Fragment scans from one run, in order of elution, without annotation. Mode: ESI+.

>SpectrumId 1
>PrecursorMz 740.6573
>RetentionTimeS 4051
579.5165 / 999;
440.3753 / 881;
467.3937 / 740;
441.3778 / 734;
466.3907 / 634;
578.5131 / 389;
439.3711 / 353;
551.4865 / 327;
465.3885 / 233;
495.4228 / 223;
494.4214 / 200;
469.4077 / 179;
468.4087 / 174;
681.4761 / 169;
550.4835 / 154;
523.4569 / 115;
577.5101 / 111;
95.0844 / 106;
109.0996 / 91;
240.2372 / 86;
146.9803 / 81;
266.2510 / 77
//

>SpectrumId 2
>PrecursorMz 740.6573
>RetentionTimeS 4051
579.5729 / 999;
440.4430 / 790;
441.4175 / 575;
578.6071 / 532;
466.4662 / 530;
467.4482 / 523;
439.4608 / 353;
551.5454 / 342;
723.6870 / 302;
550.5507 / 207;
465.4792 / 203;
468.4790 / 187;
495.4867 / 159;
469.4780 / 158;
494.4833 / 134;
577.6473 / 125;
523.5215 / 83;
722.7440 / 72;
522.5744 / 70;
549.6169 / 54;
493.5499 / 47;
681.5125 / 43
//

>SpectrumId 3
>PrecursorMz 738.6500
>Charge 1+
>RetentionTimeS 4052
439.3723 / 999;
465.3874 / 892;
577.5106 / 724;
549.4795 / 240;
109.0998 / 201;
467.4027 / 193;
95.0843 / 191;
127.1100 / 187;
493.4183 / 168;
265.2490 / 155;
239.2333 / 99;
521.4484 / 87;
97.1000 / 78;
123.1152 / 72;
135.1150 / 71;
137.1306 / 56;
121.0995 / 54;
155.1408 / 49;
247.2384 / 49;
149.1304 / 37;
111.1155 / 35
//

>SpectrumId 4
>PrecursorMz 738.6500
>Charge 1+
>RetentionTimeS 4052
577.5704 / 999;
439.4287 / 963;
465.4666 / 700;
549.5574 / 264;
467.4409 / 215;
721.6099 / 199;
493.4743 / 133;
521.5205 / 74
//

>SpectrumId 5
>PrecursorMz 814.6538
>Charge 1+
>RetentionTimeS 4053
184.0386 / 999;
797.7684 / 388;
798.7843 / 184;
477.4340 / 176;
392.4168 / 159;
393.3132 / 127;
476.4464 / 126;
424.4893 / 70;
494.5359 / 51;
626.6780 / 47;
364.3408 / 40;
493.5077 / 37;
339.3978 / 32
//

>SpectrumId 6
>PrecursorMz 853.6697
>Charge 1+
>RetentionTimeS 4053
794.7356 / 999;
183.9867 / 851;
810.7303 / 783;
712.5944 / 380;
793.8157 / 227;
836.6556 / 144;
844.7341 / 138;
796.0225 / 133;
671.1809 / 111;
713.6290 / 97;
571.5554 / 97;
185.0754 / 94;
346.1442 / 93;
815.1462 / 93;
614.3951 / 84;
835.4966 / 82;
768.7745 / 82;
697.0454 / 81;
583.6577 / 81;
585.3380 / 75;
573.7211 / 70;
714.7369 / 66
//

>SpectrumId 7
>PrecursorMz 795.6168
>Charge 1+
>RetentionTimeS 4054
197.1823 / 999;
615.6041 / 958;
736.5255 / 582;
617.4620 / 462;
777.8511 / 335;
283.1395 / 328;
645.4894 / 325;
399.4088 / 321;
358.3705 / 313;
599.6547 / 281;
781.2316 / 261;
555.5497 / 250;
507.4026 / 207;
545.7490 / 172;
343.1827 / 164;
651.5226 / 159;
726.8096 / 154;
611.6001 / 145;
612.6266 / 144;
578.5215 / 141;
377.3923 / 139;
264.3285 / 135
//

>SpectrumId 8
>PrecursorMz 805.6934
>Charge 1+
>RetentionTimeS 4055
184.0706 / 999;
185.0742 / 301;
186.0749 / 199
//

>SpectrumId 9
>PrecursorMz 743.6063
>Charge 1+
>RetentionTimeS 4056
743.6050 / 999;
439.3719 / 154;
577.5104 / 148;
465.3874 / 137;
487.3683 / 107;
461.3535 / 102;
599.4922 / 98;
184.0706 / 85;
127.1100 / 30;
467.4017 / 29;
95.0843 / 27;
109.0997 / 26;
549.4813 / 24;
265.2486 / 21;
239.2338 / 20;
97.1000 / 16;
571.4595 / 15;
489.3857 / 15;
271.0443 / 14;
515.3986 / 14;
239.0554 / 12;
493.4182 / 12
//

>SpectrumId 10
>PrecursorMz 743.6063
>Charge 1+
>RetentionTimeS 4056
599.5388 / 999;
461.4076 / 640;
487.4132 / 620;
600.5519 / 322;
577.5959 / 169;
571.5196 / 149;
488.4331 / 142;
462.4088 / 123;
489.4127 / 109;
439.4166 / 94;
515.4619 / 81;
465.4329 / 77;
683.4973 / 67;
578.5751 / 55;
725.6881 / 45;
572.6076 / 42;
543.4807 / 42;
684.5918 / 37;
467.5276 / 30
//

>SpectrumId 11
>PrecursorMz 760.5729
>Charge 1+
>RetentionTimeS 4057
184.0521 / 999;
741.9807 / 47;
185.0914 / 39;
743.8304 / 39;
504.5421 / 35;
577.9298 / 34
//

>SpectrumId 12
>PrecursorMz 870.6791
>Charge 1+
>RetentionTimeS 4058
184.0003 / 999;
852.7756 / 811;
532.4163 / 286;
727.7970 / 229;
579.8302 / 225;
773.6493 / 219;
852.0323 / 202;
811.7339 / 200;
768.1395 / 171;
827.3270 / 148;
588.4307 / 142;
815.1514 / 130;
781.7074 / 126;
613.6941 / 124;
703.3894 / 123;
731.6381 / 121;
743.5607 / 121;
837.9543 / 116;
545.4965 / 115;
677.3855 / 114;
747.6777 / 107;
744.8369 / 105
//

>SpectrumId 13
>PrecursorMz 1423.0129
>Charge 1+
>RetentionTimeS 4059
1297.9408 / 999;
1365.0255 / 759;
1390.7867 / 585;
1193.2385 / 537;
1351.3300 / 426;
1394.1582 / 423;
821.7411 / 421;
778.5840 / 397;
1282.0895 / 374;
943.0458 / 303;
1378.3782 / 293;
874.3860 / 275;
786.9841 / 272;
1290.0822 / 265;
847.6411 / 263;
1375.9207 / 257;
1384.5538 / 251;
1415.4388 / 249;
968.4669 / 246;
574.7327 / 244;
1096.9172 / 240;
720.7158 / 224
//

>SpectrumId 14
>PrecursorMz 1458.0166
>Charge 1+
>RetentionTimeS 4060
854.6309 / 999;
880.6405 / 745;
851.5774 / 689;
881.5416 / 637;
1439.6427 / 631;
878.7614 / 626;
879.6564 / 597;
852.6233 / 398;
1441.0728 / 390;
1348.0818 / 383;
1282.3065 / 346;
1398.7653 / 294;
1244.3799 / 249;
1126.9858 / 237;
1437.1799 / 226;
855.4645 / 223;
741.1329 / 219;
1402.0950 / 214;
605.7937 / 212;
1252.2742 / 195;
1284.2358 / 193;
1312.8640 / 182
//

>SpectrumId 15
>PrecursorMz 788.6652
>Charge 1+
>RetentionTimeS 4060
476.6983 / 999;
184.0981 / 788;
550.4788 / 663;
745.8983 / 660;
771.0570 / 552;
267.3051 / 539;
771.7225 / 462;
524.5341 / 456;
603.5574 / 448;
742.8998 / 438;
518.5303 / 413;
487.3299 / 407;
504.3830 / 404;
577.4619 / 404;
349.8212 / 385;
595.1766 / 328;
602.8245 / 315;
770.1577 / 302;
532.5280 / 291;
748.5042 / 253;
468.9342 / 248;
574.9462 / 245
//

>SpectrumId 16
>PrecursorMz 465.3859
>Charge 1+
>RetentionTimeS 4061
109.0997 / 999;
95.0843 / 916;
127.1100 / 810;
121.0995 / 524;
135.1149 / 497;
97.1000 / 419;
93.0687 / 238;
107.0841 / 202;
149.1304 / 176;
111.1155 / 161;
465.3850 / 158;
123.1151 / 157;
265.2482 / 91;
137.1309 / 69;
163.1459 / 68;
247.2385 / 65;
125.0941 / 53;
111.0791 / 51;
155.1401 / 47;
99.0790 / 45;
165.1617 / 41;
151.1462 / 35
//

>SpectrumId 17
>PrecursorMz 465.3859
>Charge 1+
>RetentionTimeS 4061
465.3831 / 999;
265.2530 / 770;
127.1011 / 244;
247.1758 / 187;
321.2430 / 134;
135.0729 / 77;
121.0646 / 62;
448.3453 / 61;
201.1739 / 58;
447.4031 / 57;
237.2228 / 47;
149.0987 / 46;
163.0817 / 46;
109.0648 / 43;
391.4142 / 40;
229.2176 / 36;
266.1965 / 28;
165.1283 / 28;
422.2830 / 27;
155.1268 / 25;
153.1358 / 24
//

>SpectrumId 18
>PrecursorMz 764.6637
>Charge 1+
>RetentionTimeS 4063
465.4231 / 999;
603.5711 / 552;
747.6438 / 191;
575.5355 / 175;
493.4185 / 144;
467.4288 / 132;
491.4612 / 78;
547.5728 / 51;
519.5444 / 49;
466.0957 / 36
//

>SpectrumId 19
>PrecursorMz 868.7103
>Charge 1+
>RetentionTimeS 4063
809.7333 / 999;
464.3929 / 701;
183.9743 / 457;
849.7324 / 391;
781.4696 / 383;
850.8206 / 352;
825.6328 / 312;
744.6804 / 290;
611.3688 / 259;
807.8643 / 225;
808.8311 / 225;
613.5126 / 210;
625.6910 / 198;
684.9155 / 187;
685.7065 / 186;
612.4863 / 180;
586.5238 / 174;
401.2034 / 147;
604.6078 / 145;
571.4707 / 142;
851.9410 / 142;
563.8585 / 138
//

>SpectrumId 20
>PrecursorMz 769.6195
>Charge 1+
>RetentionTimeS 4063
769.6208 / 999;
465.3870 / 214;
487.3682 / 189;
603.5254 / 105;
184.0705 / 99;
625.5075 / 80;
575.4946 / 40;
597.4769 / 33;
265.2494 / 33;
493.4197 / 26;
467.4016 / 26;
95.0843 / 23;
491.4038 / 23;
109.0997 / 21;
127.1099 / 20;
513.3830 / 20;
135.1149 / 17;
489.3855 / 17;
121.0993 / 16;
710.5034 / 16;
515.3995 / 16;
185.0741 / 14
//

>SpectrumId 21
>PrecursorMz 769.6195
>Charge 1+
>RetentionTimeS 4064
487.3932 / 999;
625.5681 / 724;
597.5593 / 269;
710.5258 / 178;
489.4352 / 153;
513.5186 / 125;
515.5743 / 119;
465.5013 / 112;
603.6675 / 106;
569.5056 / 84;
541.5377 / 56;
628.6531 / 47;
751.7429 / 42;
488.4062 / 40;
709.6342 / 34;
626.4734 / 33
//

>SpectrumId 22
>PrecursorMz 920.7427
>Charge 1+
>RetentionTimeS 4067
861.6072 / 999;
575.5847 / 406;
491.5219 / 399;
902.7732 / 375;
775.5028 / 362;
757.6948 / 299;
467.3880 / 281;
764.7656 / 247;
735.7466 / 221;
573.6263 / 172;
860.4647 / 158;
477.4511 / 145;
639.5321 / 142;
776.4500 / 135;
589.5464 / 134;
601.5175 / 127;
903.7224 / 121;
863.7128 / 110;
857.8452 / 109;
763.6099 / 107;
462.3235 / 105;
886.8672 / 97
//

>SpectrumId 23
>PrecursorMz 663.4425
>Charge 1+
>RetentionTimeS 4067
495.2587 / 999;
551.3199 / 562;
439.1967 / 159;
607.3815 / 117
//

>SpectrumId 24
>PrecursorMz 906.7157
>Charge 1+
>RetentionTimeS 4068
184.0285 / 999;
847.8615 / 468;
283.1769 / 353;
888.7568 / 320;
847.2321 / 280;
863.5869 / 225;
765.7773 / 221;
723.5807 / 195;
846.0646 / 179;
284.2971 / 144;
783.5868 / 140;
888.0063 / 130;
889.7462 / 127;
309.2266 / 124;
311.3096 / 118;
310.3366 / 109;
520.4478 / 99;
592.4757 / 97;
429.0620 / 84;
623.0630 / 80;
848.8149 / 78;
577.5665 / 77
//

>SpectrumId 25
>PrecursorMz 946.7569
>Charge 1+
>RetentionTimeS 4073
184.0705 / 999;
109.0999 / 232;
95.0842 / 138;
491.3662 / 105;
100.1111 / 100;
155.1052 / 86;
245.2240 / 78;
123.1151 / 72;
121.0994 / 64;
599.4879 / 59;
125.0932 / 55;
97.0999 / 55;
107.0840 / 54;
542.1875 / 50;
135.1149 / 49;
93.0688 / 48;
233.8527 / 47;
173.1141 / 47;
726.9755 / 45;
706.5164 / 45;
749.4034 / 44;
741.4706 / 43
//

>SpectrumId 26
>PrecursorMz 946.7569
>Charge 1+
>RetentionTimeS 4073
928.3923 / 999;
491.4173 / 533;
599.4590 / 529;
886.6678 / 511;
929.1588 / 494;
789.6293 / 301;
883.7579 / 298;
790.7880 / 294;
493.5044 / 274;
887.5756 / 273;
929.8354 / 265;
603.6042 / 262;
507.5190 / 235;
601.4922 / 228;
761.7350 / 214;
787.7750 / 211;
663.6593 / 196;
461.4320 / 192;
801.5654 / 188;
783.8156 / 154;
343.2263 / 146;
861.9460 / 133
//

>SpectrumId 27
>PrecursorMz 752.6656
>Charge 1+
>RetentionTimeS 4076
453.3873 / 999;
481.4184 / 922;
507.4332 / 873;
493.4184 / 612;
95.0844 / 598;
535.4643 / 532;
109.0998 / 505;
521.4481 / 450;
465.3875 / 440;
479.4024 / 416;
591.5250 / 368;
509.4495 / 355;
563.4949 / 350;
123.1152 / 317;
467.4026 / 312;
549.4799 / 277;
361.2688 / 270;
121.0996 / 257;
97.1000 / 242;
389.2995 / 228;
135.1149 / 213;
495.4342 / 150
//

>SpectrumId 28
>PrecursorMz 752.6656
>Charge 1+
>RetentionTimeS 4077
481.4459 / 999;
453.4280 / 884;
507.4901 / 697;
509.5046 / 461;
535.5385 / 439;
493.4536 / 411;
591.5940 / 390;
521.5219 / 384;
392.3139 / 372;
735.6824 / 333;
479.4590 / 316;
467.4590 / 309;
563.5491 / 293;
549.5404 / 260;
465.4309 / 258;
495.4735 / 198;
734.6156 / 166;
577.5627 / 146;
364.3320 / 135;
361.3003 / 89;
439.4095 / 60;
717.7355 / 54
//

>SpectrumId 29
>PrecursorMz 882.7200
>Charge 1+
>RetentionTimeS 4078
184.0408 / 999;
839.7675 / 677;
823.6216 / 548;
741.8149 / 469;
864.9501 / 408;
822.6023 / 321;
625.5903 / 252;
864.2065 / 243;
794.8604 / 227;
838.8099 / 206;
544.5844 / 197;
185.0273 / 194;
319.2811 / 183;
579.5901 / 181;
626.3981 / 166;
600.4563 / 157;
633.7828 / 153;
701.7419 / 149;
825.8883 / 147;
807.5575 / 146;
741.0764 / 135;
812.8883 / 126
//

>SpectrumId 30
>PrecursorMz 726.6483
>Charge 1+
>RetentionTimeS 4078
453.3872 / 999;
481.4182 / 647;
467.4026 / 445;
95.0843 / 350;
509.4490 / 314;
109.0998 / 255;
523.4641 / 248;
537.4799 / 232;
551.4946 / 215;
123.1152 / 206;
439.3719 / 188;
495.4334 / 141;
239.2334 / 124;
565.5106 / 112;
97.1000 / 108;
211.2024 / 105;
137.1306 / 94;
111.1154 / 62;
183.1714 / 59;
363.2828 / 57;
225.2180 / 56;
169.1563 / 48
//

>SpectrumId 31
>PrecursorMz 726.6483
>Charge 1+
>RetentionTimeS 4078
453.3965 / 999;
481.4395 / 769;
467.4384 / 461;
509.4704 / 410;
523.4781 / 388;
537.5008 / 359;
551.5242 / 329;
439.4011 / 197;
495.4556 / 188;
565.5341 / 169;
708.6848 / 119;
709.5549 / 72;
425.4384 / 55;
364.2523 / 51;
691.6675 / 46;
667.6051 / 41
//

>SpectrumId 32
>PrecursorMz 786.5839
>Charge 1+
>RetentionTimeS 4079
503.5612 / 999;
184.0869 / 357;
264.3137 / 254;
534.4827 / 198;
533.4297 / 129;
758.9637 / 126;
266.2100 / 109;
488.0737 / 93;
768.8737 / 75;
298.2345 / 72;
757.5352 / 71;
756.2427 / 71;
395.3148 / 65;
530.6158 / 62;
502.4897 / 61;
732.5698 / 57;
614.7354 / 57;
699.0555 / 55;
489.2693 / 55;
400.9045 / 53;
767.9832 / 50;
616.3236 / 50
//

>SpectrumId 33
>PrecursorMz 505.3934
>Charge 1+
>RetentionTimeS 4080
487.7956 / 999;
311.3402 / 575;
445.9862 / 524;
416.1768 / 469;
433.2742 / 429;
412.3849 / 421;
484.0130 / 379;
297.3170 / 367;
293.2376 / 317;
447.1947 / 297;
327.3798 / 268;
337.2738 / 250;
449.2469 / 170;
322.9585 / 166;
398.0000 / 165;
393.4245 / 126;
92.1179 / 104;
391.4452 / 93;
353.7271 / 91;
375.0347 / 80;
372.2841 / 80;
493.1195 / 69
//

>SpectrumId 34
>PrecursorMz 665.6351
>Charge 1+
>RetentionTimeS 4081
647.6984 / 999;
313.2735 / 521;
609.5309 / 121;
239.2538 / 40;
257.2811 / 38;
608.4423 / 36;
553.5069 / 35
//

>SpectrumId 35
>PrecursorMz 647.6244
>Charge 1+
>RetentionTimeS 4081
97.1000 / 999;
111.1153 / 570;
95.0843 / 257;
109.0997 / 201;
647.6229 / 172;
125.1307 / 125;
123.1150 / 115;
239.2330 / 71;
297.2744 / 67;
135.1149 / 51;
137.1306 / 50;
121.0994 / 49;
391.3878 / 44
//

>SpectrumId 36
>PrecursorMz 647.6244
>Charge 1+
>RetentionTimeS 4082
391.3987 / 999;
373.3722 / 515;
647.6239 / 163;
297.3168 / 59;
275.2983 / 59;
261.2834 / 47;
303.3311 / 39;
219.2151 / 39
//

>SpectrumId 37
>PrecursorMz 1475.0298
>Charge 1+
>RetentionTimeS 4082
871.5371 / 999;
876.6970 / 649;
602.9008 / 547;
1192.9069 / 430;
898.5972 / 407;
873.5752 / 403;
867.7377 / 389;
879.4620 / 300;
1016.9824 / 299;
1457.1185 / 299;
735.2947 / 298;
897.5797 / 289;
1250.0980 / 280;
413.1480 / 272;
854.5251 / 270;
1467.4102 / 253;
874.4027 / 253;
600.6881 / 253;
852.5255 / 239;
1418.5007 / 220;
1365.3558 / 218;
900.5652 / 216
//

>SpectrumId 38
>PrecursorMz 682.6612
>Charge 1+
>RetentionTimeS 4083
665.5214 / 999;
664.6782 / 816;
383.3034 / 234;
647.6375 / 151;
623.4901 / 141;
537.5048 / 101;
311.3856 / 95;
494.9644 / 81;
297.3679 / 81;
563.5584 / 78;
646.4147 / 71;
535.7228 / 70;
638.8051 / 63;
492.5876 / 62;
622.5912 / 60;
666.5161 / 53;
674.4564 / 53;
283.3499 / 53;
264.2340 / 51;
637.4778 / 46;
577.5805 / 45;
357.2479 / 45
//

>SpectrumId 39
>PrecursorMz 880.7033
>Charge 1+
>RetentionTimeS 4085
837.6605 / 999;
183.9409 / 949;
821.7396 / 630;
739.7573 / 375;
820.7119 / 142;
717.7444 / 52;
592.5845 / 50;
757.6738 / 47;
697.7415 / 47;
614.7369 / 44;
861.8414 / 41;
862.7759 / 39;
863.8065 / 37;
598.6494 / 35;
283.2367 / 31;
284.1890 / 31
//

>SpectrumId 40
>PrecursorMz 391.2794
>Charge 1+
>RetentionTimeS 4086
373.3329 / 999;
294.3278 / 464;
279.1448 / 215;
349.1735 / 214;
288.3196 / 150;
149.0539 / 139;
216.1106 / 135;
233.2936 / 121;
195.1380 / 87;
281.0353 / 86;
121.0119 / 70;
97.0472 / 67;
259.0105 / 62;
184.9605 / 54;
345.3489 / 50;
247.1533 / 49;
123.0584 / 43;
374.2657 / 43;
137.0569 / 42
//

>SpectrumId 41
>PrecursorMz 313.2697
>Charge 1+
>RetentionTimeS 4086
313.2693 / 999;
95.0844 / 321;
109.0998 / 222;
257.2441 / 187;
123.1152 / 108;
97.1000 / 100;
103.0740 / 59;
239.2333 / 46;
137.1307 / 42;
111.1154 / 28;
117.0896 / 25;
131.1047 / 17;
151.1461 / 17;
91.0530 / 16;
121.0995 / 15;
221.2224 / 14;
173.1512 / 14;
139.1097 / 13;
145.1196 / 12;
93.0688 / 11;
135.1151 / 10
//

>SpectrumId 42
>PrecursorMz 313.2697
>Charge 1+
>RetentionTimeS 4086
257.2059 / 999;
239.1904 / 782;
109.0907 / 182;
221.1742 / 147;
123.0341 / 141;
95.1193 / 139;
97.0278 / 128;
137.0584 / 112;
151.1289 / 94;
125.1517 / 83;
111.1495 / 70;
295.1295 / 69;
71.0453 / 53;
165.1929 / 43;
67.0649 / 35;
139.1092 / 31
//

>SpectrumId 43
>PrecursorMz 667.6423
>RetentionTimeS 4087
667.6437 / 999;
314.2729 / 984;
97.0999 / 825;
239.2335 / 624;
311.2899 / 615;
111.1152 / 609;
313.2685 / 537;
312.2931 / 505;
315.2758 / 500;
240.2371 / 469;
95.0843 / 413;
98.1034 / 357;
112.1185 / 234;
109.0995 / 222;
649.6287 / 216;
125.1305 / 213;
241.2409 / 211;
123.1152 / 182;
257.2432 / 147;
258.2475 / 129;
459.3782 / 122;
96.0877 / 120
//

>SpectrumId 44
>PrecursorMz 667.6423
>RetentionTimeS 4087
649.6818 / 999;
314.2542 / 192;
313.2643 / 115;
315.2836 / 111;
650.5232 / 54;
311.2942 / 40;
312.2687 / 40
//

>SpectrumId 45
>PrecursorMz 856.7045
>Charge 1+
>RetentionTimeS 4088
184.0191 / 999;
537.5673 / 152;
551.5710 / 42;
185.1170 / 42;
838.8954 / 37;
425.4506 / 35;
715.7097 / 33;
441.5080 / 32
//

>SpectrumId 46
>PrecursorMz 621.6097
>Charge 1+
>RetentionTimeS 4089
621.6073 / 999;
95.0843 / 793;
109.0997 / 586;
97.0999 / 556;
239.2334 / 425;
297.2747 / 284;
99.1157 / 259;
123.1151 / 251;
137.1304 / 199;
111.1152 / 194;
113.1306 / 165;
257.2441 / 156;
141.1611 / 86;
221.2221 / 84;
381.3672 / 68;
353.3323 / 68;
127.1466 / 67;
155.1772 / 66;
507.9067 / 60;
241.2912 / 51;
298.0044 / 51;
413.0276 / 49
//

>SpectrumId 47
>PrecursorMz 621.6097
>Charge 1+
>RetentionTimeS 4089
309.3139 / 999;
365.3629 / 875;
239.1605 / 394;
225.2193 / 378;
297.3275 / 376;
253.2623 / 293;
169.2143 / 240;
565.3281 / 239;
141.1696 / 236;
603.5087 / 202;
295.1864 / 189;
335.1211 / 146;
281.3293 / 135;
579.3494 / 132;
433.4710 / 129;
263.1937 / 117;
165.0462 / 100;
555.5616 / 80;
509.3439 / 75;
113.1304 / 74;
313.2657 / 68;
193.1621 / 64
//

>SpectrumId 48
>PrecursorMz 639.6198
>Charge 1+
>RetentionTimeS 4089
621.6132 / 999;
622.6243 / 939;
283.7853 / 842;
634.2224 / 808;
577.3829 / 649;
620.4631 / 636;
537.4825 / 542;
597.5269 / 484;
603.3903 / 385;
613.3225 / 380;
626.3334 / 377;
583.3696 / 355;
421.1393 / 255;
426.5056 / 251;
411.4259 / 238;
579.3116 / 233;
436.1130 / 233;
299.1396 / 216;
387.4082 / 210;
541.3697 / 175;
594.3920 / 166;
388.4725 / 166
//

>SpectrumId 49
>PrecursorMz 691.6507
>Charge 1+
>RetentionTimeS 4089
97.0999 / 999;
691.6442 / 674;
95.0843 / 615;
111.1154 / 550;
339.2841 / 496;
265.2488 / 492;
109.0997 / 477;
135.1147 / 272;
121.0996 / 256;
123.1151 / 229;
247.2386 / 215;
184.0704 / 201;
125.1307 / 163;
149.1305 / 137;
137.1302 / 117;
151.1450 / 81;
93.0686 / 81;
163.1455 / 81;
107.0837 / 72;
165.1616 / 69;
96.0875 / 65;
266.2515 / 60
//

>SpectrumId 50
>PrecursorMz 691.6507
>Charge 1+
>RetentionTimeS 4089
673.6980 / 999;
339.2614 / 309;
265.2053 / 39
//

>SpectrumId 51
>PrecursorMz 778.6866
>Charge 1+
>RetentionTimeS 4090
184.0705 / 999;
185.0741 / 242;
95.0844 / 105;
186.0748 / 101;
479.4024 / 77;
109.0996 / 50;
135.1148 / 46;
121.0995 / 44;
124.9983 / 44;
97.1002 / 34;
123.1150 / 32
//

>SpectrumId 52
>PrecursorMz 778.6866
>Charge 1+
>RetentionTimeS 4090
654.7061 / 999;
760.7965 / 542;
634.6377 / 441;
762.1669 / 350;
719.4771 / 283;
655.7021 / 271;
323.1314 / 198;
743.1984 / 189;
502.5135 / 170;
479.3158 / 138;
535.6571 / 129;
209.2620 / 129;
283.2171 / 79;
432.4318 / 75;
735.8361 / 71;
412.3173 / 66;
253.2649 / 61;
154.1125 / 58;
258.2659 / 56;
454.2715 / 56;
364.7927 / 53;
700.6476 / 51
//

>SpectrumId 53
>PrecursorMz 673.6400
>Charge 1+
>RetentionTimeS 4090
97.1000 / 999;
111.1154 / 543;
95.0844 / 284;
109.0998 / 197;
673.6396 / 171;
125.1307 / 129;
123.1153 / 106;
121.0995 / 100;
265.2489 / 90;
135.1149 / 84;
149.1305 / 65;
137.1307 / 61;
247.2386 / 44;
107.0842 / 44;
323.2897 / 39;
163.1460 / 36;
391.3862 / 33
//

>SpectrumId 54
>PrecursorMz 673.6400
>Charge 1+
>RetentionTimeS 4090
391.3907 / 999;
373.4055 / 488;
655.6662 / 146;
417.3789 / 66;
323.2737 / 57;
247.2692 / 47;
265.2846 / 39;
261.2735 / 37;
321.2881 / 36;
233.2453 / 34;
307.2781 / 34;
275.2613 / 33;
289.3194 / 32;
179.1903 / 31
//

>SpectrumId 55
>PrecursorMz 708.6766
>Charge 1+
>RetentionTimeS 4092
690.7076 / 999;
691.6254 / 499;
663.3359 / 259;
425.5043 / 126;
340.3372 / 110;
673.6968 / 106;
672.7021 / 81;
426.4114 / 80;
664.1517 / 79;
692.5729 / 70;
339.3585 / 61;
667.3108 / 58;
582.3894 / 57;
184.0135 / 55;
563.5200 / 54;
650.7560 / 52;
668.2025 / 40;
265.2390 / 39;
631.7559 / 38;
603.6580 / 37;
451.5090 / 35;
649.4899 / 35
//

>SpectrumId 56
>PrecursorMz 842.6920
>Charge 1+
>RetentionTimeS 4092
842.6920 / 999;
824.7258 / 263;
184.1122 / 263;
719.6599 / 202;
586.6597 / 126;
783.4069 / 125;
697.6393 / 120;
811.0337 / 95;
461.2929 / 89;
585.6416 / 83;
732.9816 / 80;
576.4767 / 70;
579.5299 / 68;
768.7054 / 66;
523.4962 / 61;
531.2966 / 60;
560.9831 / 59;
825.8395 / 56;
836.9700 / 56;
545.5120 / 55;
718.5902 / 55;
787.2988 / 52
//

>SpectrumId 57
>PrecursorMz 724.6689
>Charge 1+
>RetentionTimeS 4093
689.7438 / 999;
707.6846 / 571;
425.3625 / 570;
706.7878 / 460;
666.5203 / 333;
364.2058 / 299;
339.2543 / 248;
724.6770 / 193;
682.5599 / 157;
681.5652 / 114;
361.2699 / 107;
453.5328 / 100;
708.6251 / 59;
627.5638 / 56;
563.5460 / 56;
365.2299 / 44;
451.4219 / 40;
362.4382 / 32
//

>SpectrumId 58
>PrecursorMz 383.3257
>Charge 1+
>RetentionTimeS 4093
327.0782 / 999;
365.3511 / 436;
366.4215 / 227;
328.0815 / 69;
370.1684 / 48;
301.3093 / 45;
241.0876 / 41;
323.0856 / 41;
199.1599 / 38;
201.1759 / 35;
163.1699 / 34
//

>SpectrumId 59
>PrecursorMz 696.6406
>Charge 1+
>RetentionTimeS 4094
678.8840 / 999;
311.3012 / 721;
679.5974 / 718;
425.3509 / 259;
678.1309 / 190;
535.5599 / 187;
312.3104 / 122;
638.1860 / 80;
599.6514 / 69;
451.4335 / 58;
397.2791 / 56;
553.3121 / 51;
423.3193 / 51;
437.3879 / 48;
636.2691 / 46;
652.6516 / 46;
660.8444 / 35;
440.4329 / 34;
411.4377 / 33;
680.5515 / 31;
668.7173 / 31
//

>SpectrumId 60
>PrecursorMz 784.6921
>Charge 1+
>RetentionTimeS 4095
725.6345 / 999;
502.7179 / 653;
766.9491 / 478;
313.1866 / 428;
330.1115 / 422;
529.3970 / 379;
706.2711 / 330;
479.3249 / 328;
489.1517 / 255;
515.4451 / 249;
594.6946 / 238;
542.7194 / 235;
672.7372 / 214;
530.6744 / 212;
514.4730 / 211;
625.3445 / 210;
640.6877 / 200;
749.1998 / 190;
527.3934 / 187;
503.3529 / 183;
500.9066 / 175;
713.8732 / 167
//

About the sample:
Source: Homo sapiens
Mass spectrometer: LTQ Orbitrap Velos
Method: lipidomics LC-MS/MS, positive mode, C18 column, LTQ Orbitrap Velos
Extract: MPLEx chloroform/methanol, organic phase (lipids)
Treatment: pandemic H1N1 influenza virus (Cal04)
Strain: Calu-3
Time: 36 h
Material: cultured lung cells, lipid extract
Dataset: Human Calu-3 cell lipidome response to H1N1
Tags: omics, lipidomics, H7N9
MassIVE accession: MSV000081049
